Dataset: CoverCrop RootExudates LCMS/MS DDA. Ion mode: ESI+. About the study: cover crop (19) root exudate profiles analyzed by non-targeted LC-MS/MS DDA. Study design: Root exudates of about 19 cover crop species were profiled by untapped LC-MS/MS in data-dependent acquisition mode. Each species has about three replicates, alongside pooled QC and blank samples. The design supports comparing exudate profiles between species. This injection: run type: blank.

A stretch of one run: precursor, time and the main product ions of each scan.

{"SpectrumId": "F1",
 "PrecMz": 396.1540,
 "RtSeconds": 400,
 "mz": [91.059,97.109,109.067,142.128,153.008,213.201,255.098,297.071,319.117,354.723],
 "intensity": [39,40,48,50,44,40,68,67,40,100]}

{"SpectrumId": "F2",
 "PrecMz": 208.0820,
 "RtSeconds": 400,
 "mz": [84.961,152.064,152.073,165.071,166.081,167.080,179.083,192.084,193.090,206.096],
 "intensity": [100,13,6,22,7,9,7,16,64,7]}

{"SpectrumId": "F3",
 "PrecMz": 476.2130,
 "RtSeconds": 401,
 "mz": [283.259,303.698,419.166,419.191,420.176,420.205,421.171,421.189,459.244,459.290],
 "intensity": [8,7,16,4,100,7,11,6,4,5]}

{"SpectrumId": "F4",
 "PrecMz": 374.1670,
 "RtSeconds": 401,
 "mz": [137.061,185.094,211.145,211.161,213.086,231.106,293.148,293.224,317.132,333.166],
 "intensity": [58,32,33,36,23,29,25,100,28,33]}

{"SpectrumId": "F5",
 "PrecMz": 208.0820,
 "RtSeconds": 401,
 "mz": [84.960,128.066,152.060,165.064,165.071,165.078,192.083,193.089,194.093,206.104],
 "intensity": [100,7,9,7,29,8,21,72,25,8]}

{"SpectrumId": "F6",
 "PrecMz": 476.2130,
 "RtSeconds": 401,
 "mz": [113.061,135.117,193.092,331.160,335.104,419.165,420.180,421.180,458.258,458.285],
 "intensity": [7,7,6,6,9,10,100,6,8,10]}

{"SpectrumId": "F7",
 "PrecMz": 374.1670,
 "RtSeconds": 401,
 "mz": [193.136,211.143,211.156,219.112,231.102,275.212,293.219,293.233,317.179,374.164],
 "intensity": [51,40,18,15,27,39,100,72,17,20]}

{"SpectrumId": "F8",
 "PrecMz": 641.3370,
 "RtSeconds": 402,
 "mz": [120.082,120.091,156.146,184.129,184.141,231.152,277.156,343.243,624.329,627.622],
 "intensity": [66,9,8,25,16,7,100,7,6,6]}

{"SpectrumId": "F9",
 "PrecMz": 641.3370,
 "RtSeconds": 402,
 "mz": [120.081,146.063,184.135,259.153,277.156,278.160,303.210,303.222,521.708,641.343],
 "intensity": [47,16,49,10,100,25,9,9,13,42]}

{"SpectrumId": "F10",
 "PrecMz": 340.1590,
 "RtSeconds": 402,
 "mz": [119.096,120.086,149.136,194.162,195.123,225.243,254.121,255.149,321.282,340.161],
 "intensity": [65,74,54,62,73,59,54,81,65,100]}

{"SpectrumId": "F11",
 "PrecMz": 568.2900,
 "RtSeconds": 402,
 "mz": [123.083,179.113,229.057,235.132,367.186,447.218,465.230,466.239,497.248,568.289],
 "intensity": [22,14,16,14,15,42,100,25,20,23]}

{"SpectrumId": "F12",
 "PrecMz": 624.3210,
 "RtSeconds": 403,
 "mz": [109.064,367.197,423.219,503.249,521.257,522.268,539.261,553.265,553.285,624.315],
 "intensity": [24,34,35,75,100,25,27,27,28,27]}

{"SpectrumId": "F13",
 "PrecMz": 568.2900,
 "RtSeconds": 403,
 "mz": [112.116,179.107,409.186,447.221,465.226,465.245,466.232,483.237,497.253,568.288],
 "intensity": [16,20,15,63,100,41,16,17,17,15]}

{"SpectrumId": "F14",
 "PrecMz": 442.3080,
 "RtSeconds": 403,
 "mz": [59.049,112.113,117.091,191.084,196.072,268.190,294.147,300.177,434.849,442.308],
 "intensity": [24,33,100,15,20,25,21,18,16,48]}

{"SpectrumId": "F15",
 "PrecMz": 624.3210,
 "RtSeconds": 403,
 "mz": [109.070,179.111,181.090,423.220,503.243,521.255,522.258,522.278,535.281,553.284],
 "intensity": [26,37,50,45,60,100,47,33,26,60]}

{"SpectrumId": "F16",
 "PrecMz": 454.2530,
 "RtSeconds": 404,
 "mz": [109.069,113.061,123.082,127.085,149.062,165.094,179.107,259.136,273.146,383.231],
 "intensity": [36,35,56,29,38,100,84,46,51,26]}

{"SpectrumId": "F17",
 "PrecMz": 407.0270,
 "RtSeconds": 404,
 "mz": [98.069,198.965,221.118,242.964,291.195,325.036,345.244,349.205,389.216,389.233],
 "intensity": [64,79,51,100,48,66,54,56,53,90]}

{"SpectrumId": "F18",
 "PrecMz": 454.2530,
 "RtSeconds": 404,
 "mz": [109.064,112.112,123.080,127.080,155.109,165.093,179.107,245.170,259.132,437.266],
 "intensity": [35,20,37,26,22,84,100,24,26,23]}

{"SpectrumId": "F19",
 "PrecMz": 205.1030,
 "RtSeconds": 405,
 "mz": [78.035,91.053,106.026,106.033,117.069,123.056,124.066,124.073,163.055,191.075],
 "intensity": [100,17,21,43,23,25,18,12,13,16]}

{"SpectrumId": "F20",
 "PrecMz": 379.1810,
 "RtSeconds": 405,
 "mz": [112.109,112.117,149.102,171.126,191.114,222.080,252.184,319.171,321.204,333.171],
 "intensity": [75,94,75,86,82,74,74,72,100,72]}

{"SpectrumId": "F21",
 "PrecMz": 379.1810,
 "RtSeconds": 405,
 "mz": [83.059,83.065,112.113,121.107,125.103,219.137,242.142,267.123,335.233,379.178],
 "intensity": [54,88,100,77,61,54,75,63,53,53]}

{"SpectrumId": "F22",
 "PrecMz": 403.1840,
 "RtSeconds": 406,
 "mz": [190.056,190.090,284.144,288.133,315.199,321.233,322.187,362.110,363.189,386.305],
 "intensity": [58,74,56,69,60,58,79,80,100,62]}

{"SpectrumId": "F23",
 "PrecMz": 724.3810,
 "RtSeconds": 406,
 "mz": [129.067,146.061,147.080,224.209,252.193,292.129,292.143,543.314,544.319,724.379],
 "intensity": [39,61,33,24,40,100,24,45,47,57]}

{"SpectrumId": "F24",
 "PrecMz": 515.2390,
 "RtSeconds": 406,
 "mz": [69.037,207.062,223.061,287.132,287.188,386.989,393.277,470.228,484.331,513.110],
 "intensity": [66,84,83,77,94,69,70,70,69,100]}

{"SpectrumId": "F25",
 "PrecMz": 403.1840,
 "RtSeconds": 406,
 "mz": [135.082,166.135,183.122,257.122,281.230,303.216,332.150,333.188,363.190,385.302],
 "intensity": [71,71,89,62,68,77,71,100,62,67]}

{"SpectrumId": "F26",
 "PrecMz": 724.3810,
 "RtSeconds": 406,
 "mz": [129.071,292.136,460.204,543.327,551.301,570.309,590.764,593.247,680.290,690.891],
 "intensity": [90,100,52,95,47,87,44,67,43,72]}

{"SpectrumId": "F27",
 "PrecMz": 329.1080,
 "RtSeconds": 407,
 "mz": [136.059,195.002,210.093,228.101,247.068,270.120,287.168,288.176,289.184,289.198],
 "intensity": [6,6,7,12,9,6,13,100,48,35]}

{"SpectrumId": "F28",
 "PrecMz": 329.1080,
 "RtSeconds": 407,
 "mz": [124.125,147.088,195.023,221.127,231.114,232.112,288.168,288.180,289.185,289.196],
 "intensity": [36,69,32,35,42,36,29,100,63,47]}

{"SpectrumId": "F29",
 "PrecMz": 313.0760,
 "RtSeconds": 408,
 "mz": [79.052,91.058,93.073,109.102,141.127,162.058,226.088,251.150,271.156,273.166],
 "intensity": [18,23,33,18,44,19,17,23,100,27]}

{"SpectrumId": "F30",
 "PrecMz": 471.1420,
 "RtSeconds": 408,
 "mz": [135.092,149.024,150.031,180.109,189.052,189.062,207.066,208.069,265.108,266.112],
 "intensity": [2,100,3,3,2,3,36,5,39,5]}

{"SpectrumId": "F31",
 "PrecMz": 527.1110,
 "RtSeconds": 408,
 "mz": [112.109,121.104,147.118,149.023,181.146,265.118,266.113,365.263,469.283,509.252],
 "intensity": [71,82,77,67,78,100,91,80,76,100]}

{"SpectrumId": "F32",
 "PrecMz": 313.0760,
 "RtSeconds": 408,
 "mz": [109.059,109.100,114.098,141.129,175.116,186.095,186.105,187.071,259.144,271.156],
 "intensity": [42,38,40,100,49,36,53,35,67,99]}

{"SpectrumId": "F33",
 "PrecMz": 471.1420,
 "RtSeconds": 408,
 "mz": [149.024,150.026,161.062,189.053,207.065,207.077,208.068,265.109,265.127,266.117],
 "intensity": [100,4,3,7,34,9,3,34,9,4]}

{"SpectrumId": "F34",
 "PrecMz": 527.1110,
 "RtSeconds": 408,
 "mz": [149.063,198.083,265.106,265.117,369.199,384.153,386.813,392.121,400.172,430.284],
 "intensity": [60,51,100,72,52,69,90,67,67,57]}

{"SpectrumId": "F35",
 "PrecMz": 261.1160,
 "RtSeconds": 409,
 "mz": [105.071,122.068,145.069,157.089,159.081,180.063,197.059,197.135,244.209,246.136],
 "intensity": [48,62,58,60,64,51,55,51,99,100]}

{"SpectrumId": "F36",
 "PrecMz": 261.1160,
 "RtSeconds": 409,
 "mz": [93.071,121.108,146.101,147.104,171.111,217.183,232.104,232.124,247.135,261.118],
 "intensity": [77,55,79,60,54,79,55,100,67,60]}

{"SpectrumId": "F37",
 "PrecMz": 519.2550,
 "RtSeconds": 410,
 "mz": [112.119,135.075,145.107,193.172,317.243,392.176,431.283,438.163,443.235,473.268],
 "intensity": [94,97,73,58,100,73,60,86,58,82]}

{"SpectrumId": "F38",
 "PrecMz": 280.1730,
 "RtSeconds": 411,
 "mz": [95.095,174.052,201.046,201.063,202.049,202.059,210.128,223.132,237.158,265.182],
 "intensity": [15,12,71,18,100,35,11,13,11,11]}

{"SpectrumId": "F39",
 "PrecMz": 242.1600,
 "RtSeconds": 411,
 "mz": [170.098,184.112,185.119,185.129,186.121,198.128,199.133,200.152,213.151,224.151],
 "intensity": [13,14,100,22,12,13,19,12,10,17]}

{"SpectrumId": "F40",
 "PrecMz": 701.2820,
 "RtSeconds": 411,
 "mz": [320.143,389.171,427.270,546.943,594.571,609.300,636.248,669.435,689.299,691.917],
 "intensity": [30,32,37,100,92,40,30,46,39,38]}

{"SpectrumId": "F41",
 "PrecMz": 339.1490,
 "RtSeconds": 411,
 "mz": [109.067,119.092,135.087,145.090,154.088,179.146,196.109,286.137,321.203,322.233],
 "intensity": [53,62,100,50,55,46,50,61,46,46]}

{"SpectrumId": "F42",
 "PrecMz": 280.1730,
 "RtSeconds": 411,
 "mz": [91.054,129.078,174.058,201.048,201.056,202.050,203.053,208.119,222.126,251.176],
 "intensity": [11,11,21,36,12,100,14,12,11,11]}

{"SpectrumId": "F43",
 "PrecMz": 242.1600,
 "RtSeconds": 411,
 "mz": [170.094,182.099,184.112,185.121,186.123,186.134,198.127,199.134,224.146,227.168],
 "intensity": [4,5,9,100,8,5,7,6,9,5]}

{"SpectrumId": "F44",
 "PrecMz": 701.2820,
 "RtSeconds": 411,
 "mz": [227.125,289.160,462.212,471.106,508.773,532.788,570.220,588.596,618.198,691.321],
 "intensity": [33,39,42,54,47,100,75,31,61,37]}

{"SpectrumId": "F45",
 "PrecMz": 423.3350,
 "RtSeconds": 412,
 "mz": [95.087,107.087,109.098,112.116,119.086,121.104,147.114,201.165,203.182,283.240],
 "intensity": [81,87,65,99,73,100,67,79,99,62]}

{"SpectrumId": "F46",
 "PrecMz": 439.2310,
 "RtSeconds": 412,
 "mz": [147.119,165.097,179.104,293.693,337.189,358.236,399.179,412.201,421.291,439.230],
 "intensity": [29,38,31,43,38,27,39,30,24,100]}

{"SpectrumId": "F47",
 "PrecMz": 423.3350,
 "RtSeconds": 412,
 "mz": [95.085,107.086,109.102,112.114,121.100,133.105,189.159,255.211,363.171,380.248],
 "intensity": [100,64,71,68,100,70,65,57,59,58]}

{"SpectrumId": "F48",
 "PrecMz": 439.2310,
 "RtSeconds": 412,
 "mz": [109.109,135.082,145.107,171.102,235.138,282.148,317.065,351.247,358.232,358.246],
 "intensity": [67,65,86,72,65,82,100,75,82,94]}

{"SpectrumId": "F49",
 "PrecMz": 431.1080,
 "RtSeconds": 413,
 "mz": [149.023,150.028,189.056,207.066,208.071,265.108,297.040,298.045,355.082],
 "intensity": [100,5,18,82,5,18,27,3,13]}

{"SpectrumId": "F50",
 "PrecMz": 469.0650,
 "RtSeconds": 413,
 "mz": [95.085,233.144,237.117,288.123,353.001,359.155,370.201,389.227,403.000,451.258],
 "intensity": [71,59,68,98,92,59,100,89,62,61]}

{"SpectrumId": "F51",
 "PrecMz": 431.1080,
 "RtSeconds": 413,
 "mz": [149.024,150.028,189.055,207.066,208.069,265.107,297.040,298.045,355.082,413.127],
 "intensity": [100,5,14,81,6,14,30,4,12,2]}

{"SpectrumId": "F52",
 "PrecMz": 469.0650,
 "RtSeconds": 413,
 "mz": [112.116,194.122,273.132,288.128,289.138,345.133,370.206,371.214,385.210,421.274],
 "intensity": [72,60,53,57,82,61,100,67,84,79]}

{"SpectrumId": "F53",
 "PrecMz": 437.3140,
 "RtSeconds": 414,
 "mz": [105.070,107.088,119.086,147.119,163.148,189.174,237.173,419.240,419.325,419.339],
 "intensity": [53,54,69,48,43,52,50,91,100,95]}

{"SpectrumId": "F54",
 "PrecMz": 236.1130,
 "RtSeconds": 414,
 "mz": [206.096,220.114,221.120,222.123,234.126],
 "intensity": [4,13,100,17,3]}

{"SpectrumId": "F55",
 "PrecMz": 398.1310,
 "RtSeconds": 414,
 "mz": [121.104,205.094,240.084,305.156,316.210,316.229,352.162,358.170,380.149,381.160],
 "intensity": [9,11,9,7,9,7,31,6,100,6]}

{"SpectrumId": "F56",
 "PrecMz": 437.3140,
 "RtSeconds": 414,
 "mz": [147.120,159.115,163.145,189.167,379.303,401.324,419.232,419.252,419.336,420.348],
 "intensity": [50,71,63,41,45,53,46,77,100,58]}

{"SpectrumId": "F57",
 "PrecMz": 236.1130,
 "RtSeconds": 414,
 "mz": [81.070,205.089,207.100,208.109,220.111,220.122,221.120,222.124],
 "intensity": [2,4,3,3,9,4,100,14]}

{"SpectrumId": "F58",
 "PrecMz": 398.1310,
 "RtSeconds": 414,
 "mz": [112.119,184.179,206.164,240.149,288.140,316.230,317.219,352.154,380.149,381.161],
 "intensity": [19,11,16,8,12,10,18,13,100,8]}

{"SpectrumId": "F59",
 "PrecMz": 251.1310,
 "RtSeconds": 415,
 "mz": [79.058,105.072,128.158,194.098,209.115,209.130,222.133,223.094,236.140,237.152],
 "intensity": [40,62,53,100,36,47,41,39,54,38]}

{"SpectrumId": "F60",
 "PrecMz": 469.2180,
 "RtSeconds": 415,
 "mz": [87.064,109.068,109.091,135.085,149.022,187.124,207.073,245.042,255.178,425.227],
 "intensity": [46,36,46,34,100,33,48,51,36,42]}

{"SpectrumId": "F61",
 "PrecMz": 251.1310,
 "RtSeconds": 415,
 "mz": [95.085,105.072,107.084,123.085,135.099,209.118,210.130,222.129,236.149,237.155],
 "intensity": [38,35,38,39,34,35,37,62,72,100]}

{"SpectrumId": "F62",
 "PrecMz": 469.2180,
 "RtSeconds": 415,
 "mz": [84.052,137.097,202.167,207.072,245.050,317.197,339.263,359.253,385.215,451.274],
 "intensity": [88,53,70,100,57,58,54,55,58,90]}

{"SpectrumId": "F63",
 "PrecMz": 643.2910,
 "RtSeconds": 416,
 "mz": [248.208,249.265,308.226,426.203,427.299,499.753,609.445,615.311,625.334,625.901],
 "intensity": [36,47,69,47,39,36,33,100,34,35]}

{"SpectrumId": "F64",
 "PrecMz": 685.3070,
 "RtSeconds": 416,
 "mz": [133.092,327.243,453.124,485.285,508.516,609.250,616.651,645.279,656.296,677.909],
 "intensity": [71,69,83,76,83,80,100,91,87,73]}

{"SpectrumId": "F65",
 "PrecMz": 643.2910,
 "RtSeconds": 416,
 "mz": [112.112,238.168,260.132,265.106,356.176,367.156,379.180,424.114,490.199,593.289],
 "intensity": [61,67,47,55,65,79,47,60,100,51]}

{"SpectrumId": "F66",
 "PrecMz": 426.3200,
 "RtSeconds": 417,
 "mz": [100.116,112.113,121.108,125.099,157.108,177.127,282.146,385.166,385.205,386.167],
 "intensity": [4,100,5,3,4,4,4,7,5,4]}

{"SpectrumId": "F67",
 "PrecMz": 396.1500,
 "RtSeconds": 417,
 "mz": [153.066,175.117,188.118,227.222,241.043,241.055,244.141,336.265,338.250,351.132],
 "intensity": [20,26,21,19,47,100,18,17,17,17]}

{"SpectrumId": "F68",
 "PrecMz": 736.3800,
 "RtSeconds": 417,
 "mz": [134.097,492.343,581.229,600.821,615.299,630.443,633.300,648.319,665.335,736.385],
 "intensity": [46,40,31,29,50,49,85,40,43,100]}

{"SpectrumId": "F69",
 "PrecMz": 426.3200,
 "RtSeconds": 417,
 "mz": [81.042,112.112,113.118,149.023,177.143,229.051,282.147,324.171,353.242,385.172],
 "intensity": [9,100,10,6,6,9,10,7,9,7]}

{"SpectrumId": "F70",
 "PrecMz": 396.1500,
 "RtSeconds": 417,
 "mz": [91.058,93.065,163.086,173.120,226.093,241.048,271.098,282.150,310.268,337.185],
 "intensity": [34,34,32,41,46,100,35,44,39,67]}

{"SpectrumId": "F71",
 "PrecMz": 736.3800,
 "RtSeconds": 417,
 "mz": [597.275,598.296,615.284,634.304,647.337,648.328,652.312,677.254,719.441,736.389],
 "intensity": [44,27,55,39,30,48,30,44,26,100]}

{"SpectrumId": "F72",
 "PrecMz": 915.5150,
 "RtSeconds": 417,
 "mz": [93.070,327.106,374.178,470.236,519.775,719.723,761.851,785.176,876.108,915.508],
 "intensity": [1,1,2,1,1,1,1,3,2,100]}

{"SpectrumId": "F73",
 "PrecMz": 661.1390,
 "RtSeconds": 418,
 "mz": [112.117,163.077,209.137,226.175,237.074,337.187,390.212,439.273,596.250,643.399],
 "intensity": [50,47,41,42,100,55,56,40,70,43]}

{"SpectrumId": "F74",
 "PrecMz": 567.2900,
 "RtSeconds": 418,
 "mz": [207.109,240.163,387.233,502.256,522.237,528.318,549.273,550.362,559.214,567.288],
 "intensity": [17,13,12,16,11,11,18,11,13,100]}

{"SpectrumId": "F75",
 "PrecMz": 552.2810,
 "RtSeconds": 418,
 "mz": [185.136,345.133,349.203,405.117,406.193,493.299,523.271,534.211,536.308,543.285],
 "intensity": [89,65,67,73,78,100,68,83,70,83]}

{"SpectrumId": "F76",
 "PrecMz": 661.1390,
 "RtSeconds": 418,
 "mz": [180.114,193.066,237.073,253.137,491.061,539.092,581.290,614.221,618.381,661.133],
 "intensity": [16,20,45,16,20,20,28,46,18,100]}

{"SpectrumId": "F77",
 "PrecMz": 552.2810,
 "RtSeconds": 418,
 "mz": [112.114,225.194,286.084,287.114,296.229,377.180,380.156,405.161,432.284,543.798],
 "intensity": [62,61,50,52,50,57,71,53,87,100]}

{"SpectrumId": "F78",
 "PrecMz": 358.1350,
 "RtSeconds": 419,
 "mz": [187.070,187.077,188.082,256.217,256.229,296.155,296.167,297.173,312.161,341.168],
 "intensity": [42,100,28,15,25,20,60,14,63,17]}

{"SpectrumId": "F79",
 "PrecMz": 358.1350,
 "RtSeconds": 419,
 "mz": [159.044,159.078,187.075,188.078,188.086,256.233,296.161,296.177,312.150,312.162],
 "intensity": [16,8,100,16,10,7,24,12,14,11]}

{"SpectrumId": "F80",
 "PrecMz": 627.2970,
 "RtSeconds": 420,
 "mz": [121.034,202.130,229.044,230.064,256.147,265.112,413.124,453.109,519.755,618.832],
 "intensity": [37,28,45,27,35,58,100,37,34,27]}

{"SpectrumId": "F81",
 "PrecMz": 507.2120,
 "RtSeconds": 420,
 "mz": [283.148,299.106,311.086,311.111,312.083,349.200,374.191,429.105,489.216,507.216],
 "intensity": [4,4,100,5,6,4,5,4,4,14]}

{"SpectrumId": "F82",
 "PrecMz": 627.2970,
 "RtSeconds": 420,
 "mz": [158.087,207.067,265.105,265.121,413.121,435.101,436.228,453.116,476.759,569.274],
 "intensity": [62,57,100,46,51,65,45,55,40,42]}

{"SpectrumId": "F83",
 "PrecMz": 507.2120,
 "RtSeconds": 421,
 "mz": [112.110,264.160,279.141,309.198,311.089,312.092,430.229,451.169,489.216,507.208],
 "intensity": [16,13,12,14,100,23,12,12,15,20]}

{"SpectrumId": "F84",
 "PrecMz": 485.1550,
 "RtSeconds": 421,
 "mz": [112.111,136.061,153.105,159.073,159.084,207.066,235.095,252.193,427.177,463.301],
 "intensity": [43,44,80,50,48,61,44,54,100,67]}

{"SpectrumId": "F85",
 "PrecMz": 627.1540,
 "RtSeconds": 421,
 "mz": [109.072,133.090,199.149,207.066,229.045,229.058,265.114,381.187,413.133,528.281],
 "intensity": [40,97,46,50,38,35,100,36,77,49]}

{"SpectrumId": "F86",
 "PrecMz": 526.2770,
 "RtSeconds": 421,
 "mz": [112.117,123.082,137.093,181.092,341.680,381.217,423.214,441.231,454.891,526.283],
 "intensity": [14,14,22,16,13,16,30,17,13,100]}

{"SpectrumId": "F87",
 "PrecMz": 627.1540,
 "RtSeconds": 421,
 "mz": [229.044,229.053,265.106,312.081,371.204,385.214,566.811,583.313,583.347,609.274],
 "intensity": [67,55,70,40,72,42,100,39,40,39]}

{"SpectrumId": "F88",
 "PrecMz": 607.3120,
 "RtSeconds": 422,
 "mz": [97.079,239.162,347.038,496.325,519.702,524.301,561.323,575.140,589.271,607.317],
 "intensity": [15,15,18,13,16,21,15,14,18,100]}

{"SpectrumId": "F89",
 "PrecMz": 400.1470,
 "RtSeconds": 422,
 "mz": [275.093,282.153,283.151,328.163,354.163,359.171,382.163,382.192,383.168],
 "intensity": [8,2,4,3,2,5,100,4,21]}

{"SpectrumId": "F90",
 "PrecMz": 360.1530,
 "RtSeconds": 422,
 "mz": [107.050,135.080,136.086,147.081,161.096,189.092,190.100,205.090,303.154],
 "intensity": [6,100,7,3,5,70,3,2,3]}

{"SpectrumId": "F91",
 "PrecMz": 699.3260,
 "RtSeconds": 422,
 "mz": [135.126,165.063,274.130,388.174,434.127,465.268,595.345,641.273,669.268,681.316],
 "intensity": [61,55,72,100,54,59,52,45,48,59]}

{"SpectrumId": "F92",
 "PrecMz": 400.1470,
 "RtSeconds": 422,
 "mz": [275.089,282.147,283.154,382.164,383.170],
 "intensity": [9,2,3,100,14]}

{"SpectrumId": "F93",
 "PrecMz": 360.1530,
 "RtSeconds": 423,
 "mz": [107.050,135.081,136.085,161.099,189.092,190.094],
 "intensity": [7,100,7,6,65,5]}

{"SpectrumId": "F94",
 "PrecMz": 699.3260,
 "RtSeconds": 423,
 "mz": [261.134,375.169,415.181,493.766,501.269,512.918,561.209,634.268,635.708,655.258],
 "intensity": [75,54,73,81,54,91,100,59,88,65]}

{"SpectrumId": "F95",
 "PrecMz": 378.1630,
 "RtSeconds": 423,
 "mz": [107.051,112.114,121.026,135.081,136.082,136.088,189.091,190.097,235.100,321.220],
 "intensity": [9,4,4,100,6,10,79,9,5,4]}

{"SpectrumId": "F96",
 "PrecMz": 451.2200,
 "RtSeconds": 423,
 "mz": [135.081,141.074,147.120,159.075,159.084,191.110,275.166,334.112,389.271,421.206],
 "intensity": [38,31,27,30,100,32,28,27,27,27]}

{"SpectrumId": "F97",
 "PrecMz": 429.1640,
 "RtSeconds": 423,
 "mz": [197.109,207.072,239.141,287.106,289.188,340.733,348.208,388.165,411.211,411.227],
 "intensity": [68,62,54,71,54,100,100,48,50,67]}

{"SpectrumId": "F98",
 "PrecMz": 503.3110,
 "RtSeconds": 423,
 "mz": [112.119,125.064,175.153,284.011,375.206,381.149,415.263,446.347,457.324,457.341],
 "intensity": [20,19,28,17,24,31,21,21,100,31]}

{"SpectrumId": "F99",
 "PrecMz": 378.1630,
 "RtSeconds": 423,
 "mz": [107.054,121.028,135.081,135.905,136.088,161.093,189.093,190.095,235.099,314.184],
 "intensity": [4,4,100,6,8,5,73,5,8,4]}

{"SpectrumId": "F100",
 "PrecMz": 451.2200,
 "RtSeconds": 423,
 "mz": [123.083,149.100,159.074,159.083,191.118,317.177,363.268,370.208,393.246,433.238],
 "intensity": [47,100,41,52,62,38,42,60,84,33]}

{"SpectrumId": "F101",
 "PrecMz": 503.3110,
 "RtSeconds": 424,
 "mz": [112.117,139.079,187.155,233.151,341.220,369.723,381.128,381.152,445.289,462.239],
 "intensity": [26,25,28,45,35,42,29,100,30,31]}

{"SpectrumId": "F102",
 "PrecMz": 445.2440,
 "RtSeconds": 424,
 "mz": [206.046,240.233,241.235,307.273,345.188],
 "intensity": [52,100,10,9,2]}

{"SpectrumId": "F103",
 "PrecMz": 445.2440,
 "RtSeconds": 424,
 "mz": [206.046,240.233,241.234,285.292,307.274,308.276,345.189],
 "intensity": [58,100,9,3,16,5,2]}

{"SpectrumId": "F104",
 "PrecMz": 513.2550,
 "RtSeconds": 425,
 "mz": [77.044,181.131,240.244,254.204,259.055,273.180,281.101,394.253,395.050,429.200],
 "intensity": [75,63,70,96,100,80,86,64,78,99]}

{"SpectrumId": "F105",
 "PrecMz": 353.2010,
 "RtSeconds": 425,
 "mz": [114.055,138.069,154.132,180.073,197.137,203.145,226.061,254.870,280.192,350.160],
 "intensity": [64,72,80,76,64,70,100,58,80,63]}

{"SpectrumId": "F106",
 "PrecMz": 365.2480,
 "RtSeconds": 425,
 "mz": [81.072,109.073,126.051,240.228,240.240,262.207,262.219,284.230,307.272,308.275],
 "intensity": [14,10,28,47,57,22,20,10,100,20]}

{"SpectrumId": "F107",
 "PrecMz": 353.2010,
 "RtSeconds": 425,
 "mz": [148.119,165.089,179.075,197.126,227.153,229.154,230.122,237.162,279.173,335.279],
 "intensity": [62,57,48,54,54,38,100,44,38,41]}

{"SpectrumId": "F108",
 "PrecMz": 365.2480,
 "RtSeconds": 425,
 "mz": [123.087,123.116,161.137,163.156,240.234,262.218,307.277,307.289,308.283,320.227],
 "intensity": [11,11,11,18,100,23,63,15,19,14]}

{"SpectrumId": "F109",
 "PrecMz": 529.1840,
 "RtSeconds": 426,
 "mz": [257.110,395.205,435.206,471.199,490.221],
 "intensity": [49,51,44,100,62]}

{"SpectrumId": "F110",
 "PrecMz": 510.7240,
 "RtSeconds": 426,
 "mz": [261.030,265.103,266.112,299.131,385.225,407.087,481.088,490.234,490.738,491.243],
 "intensity": [22,11,14,12,11,16,100,53,18,11]}

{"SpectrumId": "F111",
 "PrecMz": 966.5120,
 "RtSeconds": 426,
 "mz": [256.099,458.305,554.926,582.397,627.389,733.875,738.539,875.158,912.431,966.503],
 "intensity": [1,1,1,1,1,1,1,1,1,100]}

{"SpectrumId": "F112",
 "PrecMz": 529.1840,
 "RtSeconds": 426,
 "mz": [109.071,148.081,287.181,297.143,395.240,399.167,414.261,429.317,471.186,511.258],
 "intensity": [55,45,85,45,55,46,50,45,100,73]}

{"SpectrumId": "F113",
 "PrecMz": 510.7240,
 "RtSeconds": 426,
 "mz": [173.138,261.034,265.113,299.126,300.133,335.030,407.091,481.087,482.089,490.228],
 "intensity": [16,18,28,30,18,16,22,100,16,45]}

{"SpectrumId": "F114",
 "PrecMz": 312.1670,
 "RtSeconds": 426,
 "mz": [67.056,147.090,215.094,215.105,230.119,231.128,236.163,255.218,279.133,309.140],
 "intensity": [3,4,17,4,100,11,3,4,3,3]}

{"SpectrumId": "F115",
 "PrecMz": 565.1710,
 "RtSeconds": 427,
 "mz": [457.134,458.137],
 "intensity": [100,20]}

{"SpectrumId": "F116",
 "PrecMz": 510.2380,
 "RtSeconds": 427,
 "mz": [207.065,207.076,265.109,272.139,287.096,299.131,351.270,453.116,481.079,481.100],
 "intensity": [22,8,100,7,7,64,7,7,11,12]}

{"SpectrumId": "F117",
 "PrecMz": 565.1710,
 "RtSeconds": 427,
 "mz": [457.132,458.138],
 "intensity": [100,21]}

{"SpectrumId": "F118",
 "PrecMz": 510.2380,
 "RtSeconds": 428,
 "mz": [207.062,207.070,265.108,279.166,299.125,299.140,305.099,481.093,490.237,490.726],
 "intensity": [7,7,100,5,25,11,7,8,6,5]}
